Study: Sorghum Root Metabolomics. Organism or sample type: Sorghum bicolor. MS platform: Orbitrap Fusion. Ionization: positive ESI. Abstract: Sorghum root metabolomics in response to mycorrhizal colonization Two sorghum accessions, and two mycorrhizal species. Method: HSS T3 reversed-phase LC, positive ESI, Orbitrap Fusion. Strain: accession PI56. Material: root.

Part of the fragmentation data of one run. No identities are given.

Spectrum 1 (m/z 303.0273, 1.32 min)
peaks = [
    (128.911, 2),
    (190.005, 4),
    (190.989, 31),
    (200.973, 11),
    (218.984, 100),
    (219.076, 3),
    (233.011, 40)
]

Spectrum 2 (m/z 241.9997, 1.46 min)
peaks = [
    (134.998, 11),
    (153.009, 10),
    (162.993, 28),
    (172.978, 3),
    (190.988, 100),
    (200.973, 3),
    (218.983, 91),
    (231.970, 2)
]

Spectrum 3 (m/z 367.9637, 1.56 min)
peaks = [
    (121.019, 4),
    (216.014, 100),
    (231.988, 29),
    (235.805, 4)
]

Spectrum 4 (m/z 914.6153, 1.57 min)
peaks = [
    (122.055, 3),
    (122.924, 64),
    (140.974, 3),
    (190.912, 29),
    (195.145, 3),
    (206.886, 100),
    (258.899, 13),
    (274.873, 70),
    (290.847, 38),
    (332.875, 3),
    (358.836, 4),
    (446.300, 3),
    (521.784, 4)
]

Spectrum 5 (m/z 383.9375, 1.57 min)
peaks = [
    (118.537, 5),
    (129.646, 5),
    (144.272, 5),
    (173.511, 65),
    (216.014, 67),
    (231.988, 100),
    (349.643, 6)
]

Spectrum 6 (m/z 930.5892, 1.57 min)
peaks = [
    (122.924, 53),
    (190.912, 18),
    (206.886, 100),
    (274.873, 38),
    (290.847, 38),
    (848.615, 4)
]

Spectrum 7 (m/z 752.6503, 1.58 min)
peaks = [
    (122.924, 4),
    (144.180, 2),
    (196.868, 6),
    (212.842, 100),
    (231.990, 2),
    (264.856, 9),
    (280.830, 49),
    (296.803, 19),
    (332.842, 2),
    (338.744, 2),
    (348.817, 10),
    (364.791, 8),
    (426.680, 2)
]

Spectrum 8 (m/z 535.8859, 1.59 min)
peaks = [
    (127.126, 5),
    (132.927, 6),
    (212.843, 11),
    (214.839, 12),
    (216.014, 66),
    (231.988, 100),
    (253.971, 12),
    (269.945, 6),
    (306.698, 6),
    (407.465, 6),
    (517.081, 6)
]

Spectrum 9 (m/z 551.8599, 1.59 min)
peaks = [
    (163.832, 3),
    (201.006, 4),
    (207.162, 3),
    (212.841, 7),
    (214.840, 4),
    (216.015, 19),
    (231.988, 100),
    (253.971, 9),
    (269.945, 11),
    (392.759, 3)
]

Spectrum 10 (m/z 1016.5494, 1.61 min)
peaks = [
    (122.924, 58),
    (124.922, 10),
    (190.911, 14),
    (206.865, 8),
    (206.886, 100),
    (208.884, 28),
    (274.873, 50),
    (276.872, 19),
    (290.847, 62),
    (292.846, 19),
    (299.820, 5),
    (344.231, 4),
    (358.836, 9),
    (442.796, 9)
]

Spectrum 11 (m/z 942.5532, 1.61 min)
peaks = [
    (122.924, 100),
    (124.922, 26),
    (206.886, 59),
    (208.884, 24),
    (274.873, 42),
    (290.847, 45),
    (292.846, 35),
    (296.804, 19),
    (348.815, 21),
    (364.791, 46),
    (366.786, 20),
    (370.746, 19),
    (380.765, 23),
    (448.745, 25)
]

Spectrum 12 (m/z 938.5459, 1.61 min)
peaks = [
    (122.924, 77),
    (178.797, 7),
    (190.912, 11),
    (206.886, 100),
    (208.883, 13),
    (231.988, 11),
    (274.873, 71),
    (290.847, 98),
    (292.846, 19),
    (346.783, 6),
    (358.396, 7),
    (358.445, 8),
    (426.819, 10),
    (458.770, 7)
]

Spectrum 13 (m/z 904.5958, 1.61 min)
peaks = [
    (122.924, 74),
    (147.104, 9),
    (190.912, 9),
    (206.886, 100),
    (212.842, 52),
    (269.779, 10),
    (274.873, 42),
    (280.830, 47),
    (290.847, 93),
    (296.804, 22),
    (348.819, 33),
    (364.791, 26),
    (455.740, 9)
]

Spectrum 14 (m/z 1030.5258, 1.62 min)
peaks = [
    (117.902, 4),
    (122.924, 38),
    (190.912, 8),
    (206.885, 100),
    (274.873, 30),
    (290.812, 6),
    (290.847, 77),
    (358.836, 4)
]

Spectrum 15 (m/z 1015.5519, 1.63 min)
peaks = [
    (122.924, 55),
    (124.922, 10),
    (190.912, 13),
    (206.886, 88),
    (208.884, 29),
    (208.972, 100),
    (274.873, 53),
    (276.872, 14),
    (276.961, 10),
    (290.847, 47),
    (292.845, 20),
    (292.934, 26),
    (314.916, 15),
    (358.836, 9)
]

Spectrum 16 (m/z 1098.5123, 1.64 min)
peaks = [
    (192.998, 14),
    (206.887, 5),
    (208.972, 100),
    (210.970, 15),
    (292.936, 6),
    (334.847, 5),
    (363.008, 7),
    (378.984, 8),
    (384.990, 5),
    (400.962, 8),
    (416.938, 7),
    (551.550, 4),
    (649.001, 5),
    (1026.163, 4)
]

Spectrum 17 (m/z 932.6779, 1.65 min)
peaks = [
    (192.999, 17),
    (208.973, 100),
    (209.975, 3),
    (210.971, 17),
    (246.929, 3),
    (293.291, 3),
    (314.916, 3),
    (363.008, 6),
    (378.982, 8),
    (384.988, 5),
    (400.965, 6),
    (416.941, 4),
    (471.685, 4),
    (835.554, 3)
]

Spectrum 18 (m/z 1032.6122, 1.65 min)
peaks = [
    (192.999, 19),
    (208.973, 100),
    (209.975, 5),
    (210.971, 14),
    (246.929, 3),
    (347.038, 3),
    (363.009, 10),
    (378.983, 10),
    (384.992, 7),
    (400.965, 12),
    (416.938, 6)
]

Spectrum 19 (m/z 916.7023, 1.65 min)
peaks = [
    (163.057, 3),
    (178.930, 3),
    (192.999, 20),
    (194.997, 4),
    (208.973, 100),
    (209.975, 4),
    (210.971, 20),
    (215.186, 3),
    (292.934, 3),
    (363.009, 10),
    (378.983, 10),
    (380.981, 4),
    (400.966, 7),
    (416.939, 4)
]

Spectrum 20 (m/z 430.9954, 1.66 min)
peaks = [
    (111.892, 2),
    (177.025, 8),
    (192.999, 100),
    (193.019, 5),
    (208.973, 32)
]

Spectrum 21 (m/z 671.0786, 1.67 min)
peaks = [
    (177.025, 15),
    (190.962, 2),
    (192.999, 98),
    (194.997, 7),
    (208.973, 100),
    (209.975, 3),
    (210.971, 21),
    (329.025, 8),
    (331.023, 3),
    (331.061, 6),
    (344.998, 4),
    (346.997, 6),
    (347.035, 9),
    (378.983, 6)
]

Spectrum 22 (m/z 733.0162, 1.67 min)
peaks = [
    (190.962, 2),
    (191.946, 2),
    (192.998, 9),
    (208.972, 100),
    (209.976, 2),
    (210.970, 5),
    (222.964, 2),
    (222.988, 30),
    (345.001, 1),
    (363.009, 2),
    (380.982, 1)
]

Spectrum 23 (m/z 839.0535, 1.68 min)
peaks = [
    (191.947, 2),
    (192.999, 42),
    (193.019, 1),
    (208.972, 100),
    (210.971, 2),
    (329.024, 11),
    (344.999, 27),
    (363.008, 4)
]

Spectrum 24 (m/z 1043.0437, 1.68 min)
peaks = [
    (85.944, 3),
    (178.143, 3),
    (179.863, 2),
    (192.999, 17),
    (208.973, 100),
    (209.976, 4),
    (210.971, 10),
    (251.858, 3),
    (267.207, 3),
    (345.000, 9),
    (363.008, 6),
    (378.983, 8),
    (431.269, 3),
    (622.968, 3)
]

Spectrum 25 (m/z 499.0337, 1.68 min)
peaks = [
    (81.988, 3),
    (191.946, 4),
    (192.999, 100),
    (208.973, 56),
    (326.992, 3),
    (329.025, 88),
    (344.999, 75),
    (413.179, 4),
    (450.928, 3)
]

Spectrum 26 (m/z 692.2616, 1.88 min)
peaks = [
    (95.067, 1),
    (136.061, 100),
    (177.125, 2),
    (268.104, 26),
    (354.013, 1),
    (436.006, 2),
    (522.076, 1),
    (604.160, 2),
    (663.255, 2)
]

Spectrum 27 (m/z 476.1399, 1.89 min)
peaks = [
    (85.947, 5),
    (209.026, 20),
    (228.086, 100),
    (274.204, 5),
    (345.134, 6),
    (346.131, 5),
    (347.134, 6),
    (383.115, 6)
]

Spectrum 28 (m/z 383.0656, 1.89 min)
peaks = [
    (84.044, 4),
    (128.034, 4),
    (136.063, 4),
    (162.077, 11),
    (169.868, 3),
    (188.056, 5),
    (192.051, 10),
    (206.067, 11),
    (234.062, 15),
    (252.043, 6),
    (252.073, 100),
    (263.959, 3),
    (330.292, 3),
    (371.412, 3)
]

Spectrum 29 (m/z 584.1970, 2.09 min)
peaks = [
    (105.242, 5),
    (120.080, 100),
    (166.086, 69),
    (173.513, 31),
    (381.500, 4)
]

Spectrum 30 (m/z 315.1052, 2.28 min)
peaks = [
    (86.682, 7),
    (120.552, 5),
    (138.310, 5),
    (150.832, 5),
    (153.411, 7),
    (158.738, 5),
    (163.229, 6),
    (173.502, 26),
    (173.520, 12),
    (315.105, 100)
]

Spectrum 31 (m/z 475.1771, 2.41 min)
peaks = [
    (87.055, 15),
    (105.416, 5),
    (109.727, 5),
    (133.060, 100),
    (173.501, 22),
    (173.520, 11)
]

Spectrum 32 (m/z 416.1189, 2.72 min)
peaks = [
    (103.929, 2),
    (150.055, 100),
    (152.057, 25),
    (166.033, 3),
    (168.066, 16)
]

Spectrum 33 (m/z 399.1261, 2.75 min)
peaks = [
    (128.984, 6),
    (257.056, 6),
    (326.028, 5),
    (381.118, 24),
    (399.126, 100)
]

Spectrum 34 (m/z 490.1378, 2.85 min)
peaks = [
    (99.249, 3),
    (110.332, 4),
    (145.028, 10),
    (173.505, 37),
    (177.054, 100),
    (238.917, 4)
]

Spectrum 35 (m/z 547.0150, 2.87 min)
peaks = [
    (216.992, 28),
    (235.003, 25),
    (239.013, 23),
    (257.024, 9),
    (267.009, 25),
    (283.003, 39),
    (292.987, 12),
    (299.088, 9),
    (301.013, 13),
    (310.998, 87),
    (329.009, 40),
    (336.977, 42),
    (354.988, 97),
    (372.998, 100)
]

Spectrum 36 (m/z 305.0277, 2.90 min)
peaks = [
    (150.055, 9),
    (156.958, 6),
    (160.073, 12),
    (172.076, 11),
    (174.091, 100),
    (188.071, 10),
    (190.086, 38),
    (200.072, 8),
    (216.065, 36),
    (218.081, 49),
    (219.174, 8),
    (231.205, 6),
    (234.075, 23),
    (262.071, 97)
]

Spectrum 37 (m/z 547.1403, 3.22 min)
peaks = [
    (87.055, 5),
    (114.100, 3),
    (194.044, 9),
    (202.774, 3),
    (253.082, 7),
    (282.061, 25),
    (299.088, 100),
    (334.856, 4)
]

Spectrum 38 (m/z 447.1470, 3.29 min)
peaks = [
    (279.770, 5),
    (304.096, 5),
    (315.105, 10),
    (447.147, 100)
]

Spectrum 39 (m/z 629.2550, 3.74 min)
peaks = [
    (100.896, 3),
    (146.060, 8),
    (149.141, 4),
    (188.070, 100),
    (205.097, 6),
    (272.139, 4),
    (278.782, 3),
    (281.736, 4),
    (292.027, 4),
    (292.233, 3),
    (328.184, 4),
    (348.256, 4),
    (394.153, 4)
]

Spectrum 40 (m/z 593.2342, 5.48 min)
peaks = [
    (82.984, 3),
    (118.064, 4),
    (125.075, 3),
    (146.060, 10),
    (155.070, 13),
    (163.195, 3),
    (181.050, 5),
    (188.070, 100),
    (195.831, 4),
    (205.097, 8),
    (227.091, 26),
    (269.081, 46)
]

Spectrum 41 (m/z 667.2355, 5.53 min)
peaks = [
    (99.116, 3),
    (146.059, 11),
    (188.071, 100),
    (205.097, 12),
    (470.206, 3)
]

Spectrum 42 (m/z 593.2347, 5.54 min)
peaks = [
    (103.036, 1),
    (118.065, 2),
    (123.045, 2),
    (146.060, 9),
    (155.070, 12),
    (159.092, 2),
    (181.049, 4),
    (188.071, 100),
    (205.097, 6),
    (209.080, 4),
    (227.091, 17),
    (269.081, 17),
    (341.119, 2)
]

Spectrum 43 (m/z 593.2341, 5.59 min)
peaks = [
    (83.947, 1),
    (118.065, 2),
    (132.080, 1),
    (144.081, 2),
    (146.060, 12),
    (155.070, 9),
    (159.091, 2),
    (181.049, 3),
    (188.070, 100),
    (205.097, 9),
    (227.091, 14),
    (269.081, 17),
    (341.735, 1)
]

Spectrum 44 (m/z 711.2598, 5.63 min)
peaks = [
    (132.059, 3),
    (146.060, 9),
    (188.070, 100),
    (205.097, 11),
    (300.932, 3),
    (515.561, 3),
    (554.723, 3),
    (597.680, 3),
    (625.663, 3)
]

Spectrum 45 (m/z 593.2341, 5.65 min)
peaks = [
    (118.065, 2),
    (144.080, 2),
    (146.060, 9),
    (155.070, 6),
    (159.091, 2),
    (167.817, 1),
    (181.049, 2),
    (188.070, 100),
    (205.097, 8),
    (227.091, 10),
    (269.081, 12)
]

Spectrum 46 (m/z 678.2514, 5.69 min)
peaks = [
    (135.132, 3),
    (146.060, 11),
    (159.093, 5),
    (188.070, 100),
    (205.096, 8),
    (210.193, 3),
    (348.745, 3),
    (358.781, 3),
    (568.197, 3)
]

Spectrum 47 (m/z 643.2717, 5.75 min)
peaks = [
    (86.953, 3),
    (146.060, 6),
    (188.070, 100),
    (191.201, 3),
    (205.097, 10)
]

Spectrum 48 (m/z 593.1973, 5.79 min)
peaks = [
    (115.055, 1),
    (118.065, 3),
    (144.080, 2),
    (146.060, 10),
    (155.070, 3),
    (159.091, 3),
    (188.042, 2),
    (188.071, 100),
    (205.098, 7),
    (227.091, 3),
    (234.054, 1),
    (269.081, 15),
    (361.166, 1)
]

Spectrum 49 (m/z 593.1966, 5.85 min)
peaks = [
    (118.065, 3),
    (146.060, 13),
    (188.071, 100),
    (205.097, 7),
    (269.081, 21),
    (291.934, 2)
]

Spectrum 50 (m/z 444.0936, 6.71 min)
peaks = [
    (144.926, 5),
    (236.034, 12),
    (282.041, 100),
    (444.094, 5)
]

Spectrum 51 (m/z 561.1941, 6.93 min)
peaks = [
    (131.148, 33),
    (151.042, 32),
    (155.803, 36),
    (203.052, 56),
    (212.020, 38),
    (224.936, 38),
    (330.872, 40),
    (427.046, 39),
    (561.194, 100)
]

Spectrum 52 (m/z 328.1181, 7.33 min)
peaks = [
    (208.096, 3),
    (210.013, 3),
    (255.065, 8),
    (267.065, 17),
    (268.068, 100),
    (268.101, 5),
    (283.060, 23),
    (311.055, 19)
]

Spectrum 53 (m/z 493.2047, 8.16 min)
peaks = [
    (121.064, 8),
    (149.059, 22),
    (167.071, 6),
    (177.055, 28),
    (180.078, 9),
    (181.086, 16),
    (182.094, 7),
    (190.021, 6),
    (191.071, 6),
    (192.078, 8),
    (209.081, 36),
    (210.089, 12),
    (223.060, 100),
    (341.801, 7)
]

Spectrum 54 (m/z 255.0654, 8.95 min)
peaks = [
    (97.108, 2),
    (129.053, 2),
    (255.065, 100)
]

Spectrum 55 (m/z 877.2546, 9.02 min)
peaks = [
    (302.993, 2),
    (401.099, 2),
    (407.762, 2),
    (553.073, 2),
    (553.149, 100),
    (715.202, 78)
]

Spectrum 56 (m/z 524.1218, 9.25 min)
peaks = [
    (87.185, 4),
    (122.405, 6),
    (146.618, 5),
    (148.497, 5),
    (148.518, 10),
    (148.529, 6),
    (173.507, 14),
    (362.069, 100)
]

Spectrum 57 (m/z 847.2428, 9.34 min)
peaks = [
    (87.869, 5),
    (159.163, 6),
    (393.079, 6),
    (523.054, 5),
    (523.140, 100),
    (685.192, 93),
    (791.822, 6)
]

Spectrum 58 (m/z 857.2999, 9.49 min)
peaks = [
    (137.059, 55),
    (145.028, 26),
    (175.039, 20),
    (175.075, 11),
    (177.054, 100),
    (201.054, 61),
    (251.107, 13),
    (279.101, 13),
    (291.102, 14),
    (305.081, 16),
    (307.096, 14),
    (311.127, 17),
    (321.109, 15),
    (325.107, 16)
]

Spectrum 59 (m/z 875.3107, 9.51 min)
peaks = [
    (137.059, 30),
    (145.028, 24),
    (151.039, 11),
    (161.059, 9),
    (175.038, 8),
    (175.075, 12),
    (177.055, 100),
    (201.054, 19),
    (251.107, 7),
    (279.102, 10),
    (291.103, 7),
    (311.128, 10),
    (321.104, 7),
    (323.129, 7)
]

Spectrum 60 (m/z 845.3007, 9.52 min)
peaks = [
    (137.059, 25),
    (145.028, 18),
    (151.039, 53),
    (157.065, 10),
    (175.039, 14),
    (175.075, 14),
    (177.054, 100),
    (178.062, 12),
    (179.070, 12),
    (189.090, 19),
    (195.065, 14),
    (196.073, 13),
    (272.104, 11),
    (313.144, 12)
]

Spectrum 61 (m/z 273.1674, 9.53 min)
peaks = [
    (118.965, 2),
    (121.028, 10),
    (143.846, 2),
    (147.044, 5),
    (153.018, 13),
    (181.064, 2),
    (273.167, 100)
]

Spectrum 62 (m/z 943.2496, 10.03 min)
peaks = [
    (153.018, 100),
    (177.018, 9),
    (179.034, 10),
    (191.034, 19),
    (195.029, 12),
    (219.029, 20),
    (249.040, 7),
    (261.040, 9),
    (279.052, 10),
    (341.104, 27),
    (449.124, 6),
    (493.116, 9),
    (517.116, 10),
    (601.138, 37)
]

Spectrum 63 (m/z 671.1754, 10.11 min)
peaks = [
    (324.256, 2),
    (371.092, 3),
    (509.123, 100),
    (622.193, 2),
    (671.176, 31)
]

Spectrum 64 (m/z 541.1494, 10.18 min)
peaks = [
    (121.028, 4),
    (255.066, 13),
    (269.081, 75),
    (281.082, 2),
    (293.043, 1),
    (295.097, 100),
    (321.077, 2),
    (383.092, 27),
    (388.095, 1),
    (397.109, 1),
    (398.115, 52),
    (405.099, 3),
    (415.118, 9),
    (523.138, 8)
]

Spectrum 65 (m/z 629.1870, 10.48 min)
peaks = [
    (95.065, 4),
    (121.028, 100),
    (154.937, 4),
    (167.070, 4),
    (181.049, 53),
    (269.081, 12),
    (271.764, 4),
    (507.109, 5),
    (614.120, 4)
]

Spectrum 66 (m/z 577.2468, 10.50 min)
peaks = [
    (124.948, 6),
    (324.164, 7),
    (347.095, 100),
    (427.505, 7),
    (577.244, 14)
]

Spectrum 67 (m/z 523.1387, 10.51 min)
peaks = [
    (255.065, 22),
    (269.081, 69),
    (373.071, 2),
    (383.092, 46),
    (388.095, 3),
    (397.108, 1),
    (398.115, 100),
    (523.139, 19)
]

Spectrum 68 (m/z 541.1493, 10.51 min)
peaks = [
    (121.028, 9),
    (137.095, 7),
    (145.818, 5),
    (191.008, 5),
    (255.065, 47),
    (269.081, 42),
    (281.081, 100),
    (285.076, 13),
    (293.174, 6),
    (383.093, 9),
    (384.100, 31),
    (401.103, 9),
    (405.095, 13)
]

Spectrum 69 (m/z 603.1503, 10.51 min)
peaks = [
    (84.939, 4),
    (121.028, 100),
    (285.076, 17),
    (299.090, 7),
    (327.087, 8),
    (352.145, 5),
    (405.100, 10),
    (416.066, 5),
    (419.112, 6),
    (520.570, 5),
    (589.164, 5)
]

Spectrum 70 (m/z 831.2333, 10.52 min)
peaks = [
    (101.930, 5),
    (247.058, 6),
    (269.081, 6),
    (421.129, 100),
    (472.707, 6),
    (583.181, 40),
    (625.200, 7)
]

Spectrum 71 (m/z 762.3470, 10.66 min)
peaks = [
    (133.101, 4),
    (224.111, 7),
    (231.044, 13),
    (242.121, 30),
    (275.200, 13),
    (307.172, 7),
    (344.140, 60),
    (345.147, 7),
    (350.215, 28),
    (361.781, 4),
    (407.235, 5),
    (453.242, 100),
    (525.264, 8),
    (694.652, 5)
]

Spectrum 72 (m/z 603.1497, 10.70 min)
peaks = [
    (111.044, 3),
    (121.028, 42),
    (267.065, 6),
    (269.082, 6),
    (285.076, 35),
    (295.096, 92),
    (363.087, 5),
    (391.082, 12),
    (405.097, 100),
    (406.102, 5),
    (415.117, 14),
    (467.558, 3),
    (541.053, 4),
    (541.150, 91)
]

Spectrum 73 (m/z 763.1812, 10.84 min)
peaks = [
    (196.058, 1),
    (255.065, 4),
    (371.091, 43),
    (387.086, 5),
    (509.123, 53),
    (531.107, 3),
    (627.128, 7),
    (637.149, 18),
    (754.599, 2),
    (763.180, 100)
]

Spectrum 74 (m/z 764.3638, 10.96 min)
peaks = [
    (95.085, 4),
    (231.043, 7),
    (242.121, 28),
    (277.216, 15),
    (295.227, 8),
    (309.188, 5),
    (326.214, 6),
    (335.202, 5),
    (344.140, 49),
    (345.148, 7),
    (352.230, 26),
    (409.254, 6),
    (455.257, 100),
    (527.277, 10)
]

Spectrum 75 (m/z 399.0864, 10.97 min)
peaks = [
    (269.080, 28),
    (289.016, 7),
    (317.013, 3),
    (319.027, 26),
    (371.091, 3),
    (392.943, 2),
    (399.086, 100)
]

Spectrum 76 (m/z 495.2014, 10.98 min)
peaks = [
    (192.071, 5),
    (309.075, 11),
    (349.102, 5),
    (401.655, 4),
    (433.940, 6),
    (435.181, 15),
    (495.205, 100)
]

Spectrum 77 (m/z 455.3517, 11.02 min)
peaks = [
    (104.929, 18),
    (140.941, 18),
    (201.164, 29),
    (235.076, 18),
    (437.196, 100)
]

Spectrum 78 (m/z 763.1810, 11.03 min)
peaks = [
    (100.971, 4),
    (155.113, 3),
    (373.071, 27),
    (383.089, 4),
    (387.351, 3),
    (509.123, 100),
    (509.208, 6),
    (627.136, 4),
    (628.127, 3),
    (638.156, 25),
    (763.181, 34)
]

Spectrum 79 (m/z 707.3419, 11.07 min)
peaks = [
    (149.132, 5),
    (161.133, 6),
    (181.122, 6),
    (231.211, 9),
    (241.195, 6),
    (249.221, 22),
    (259.206, 10),
    (277.216, 100),
    (295.226, 63),
    (309.187, 7),
    (335.205, 8),
    (352.226, 7),
    (398.237, 16),
    (416.248, 6)
]

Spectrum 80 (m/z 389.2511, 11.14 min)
peaks = [
    (81.096, 3),
    (120.365, 4),
    (127.650, 3),
    (133.615, 4),
    (173.500, 26),
    (173.520, 18),
    (242.559, 3),
    (254.662, 3),
    (389.251, 100)
]

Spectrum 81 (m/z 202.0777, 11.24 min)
peaks = [
    (143.025, 100),
    (169.831, 3),
    (173.503, 13),
    (173.521, 7)
]

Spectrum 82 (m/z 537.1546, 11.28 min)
peaks = [
    (269.081, 91),
    (289.178, 3),
    (383.091, 43),
    (383.145, 3),
    (387.089, 2),
    (396.729, 2),
    (397.106, 2),
    (398.053, 3),
    (398.114, 100),
    (400.982, 2),
    (402.112, 3),
    (417.098, 11),
    (493.242, 2),
    (510.081, 2)
]

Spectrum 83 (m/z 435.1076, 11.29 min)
peaks = [
    (121.028, 14),
    (146.118, 5),
    (152.848, 6),
    (241.049, 11),
    (270.052, 12),
    (282.050, 19),
    (403.080, 10),
    (435.107, 100)
]

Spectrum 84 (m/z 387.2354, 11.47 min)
peaks = [
    (133.729, 5),
    (148.512, 10),
    (148.523, 7),
    (163.266, 5),
    (173.506, 14),
    (230.691, 5),
    (284.609, 5),
    (387.235, 100)
]

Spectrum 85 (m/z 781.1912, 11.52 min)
peaks = [
    (255.065, 24),
    (281.081, 100),
    (383.092, 13),
    (384.099, 6),
    (401.101, 8),
    (509.118, 5),
    (521.954, 2),
    (535.762, 2),
    (642.017, 3)
]

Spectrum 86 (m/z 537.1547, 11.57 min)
peaks = [
    (121.028, 5),
    (180.177, 5),
    (240.003, 5),
    (269.080, 13),
    (289.177, 7),
    (309.869, 5),
    (398.113, 5),
    (417.098, 14),
    (451.232, 11),
    (493.241, 38),
    (537.154, 100)
]

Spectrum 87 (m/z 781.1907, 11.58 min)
peaks = [
    (121.027, 5),
    (255.065, 30),
    (281.046, 5),
    (281.081, 100),
    (283.099, 3),
    (326.706, 3),
    (337.297, 3),
    (383.093, 11),
    (384.101, 7),
    (391.076, 3),
    (401.103, 9),
    (509.123, 6),
    (616.364, 3)
]

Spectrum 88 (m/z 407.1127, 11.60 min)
peaks = [
    (108.881, 2),
    (121.027, 2),
    (229.103, 2),
    (231.079, 4),
    (255.064, 9),
    (257.096, 7),
    (267.065, 12),
    (285.091, 4),
    (290.085, 2),
    (303.101, 11),
    (407.112, 100)
]

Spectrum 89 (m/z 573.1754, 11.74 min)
peaks = [
    (121.028, 75),
    (177.055, 14),
    (255.191, 5),
    (269.081, 28),
    (297.077, 7),
    (419.113, 100)
]

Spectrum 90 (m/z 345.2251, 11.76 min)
peaks = [
    (84.217, 5),
    (97.687, 7),
    (98.708, 5),
    (148.517, 11),
    (173.500, 12),
    (173.516, 11),
    (194.461, 5),
    (212.402, 5),
    (345.225, 100)
]

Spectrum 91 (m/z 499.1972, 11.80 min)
peaks = [
    (191.143, 3),
    (291.139, 10),
    (307.046, 15),
    (337.144, 100),
    (499.198, 29)
]
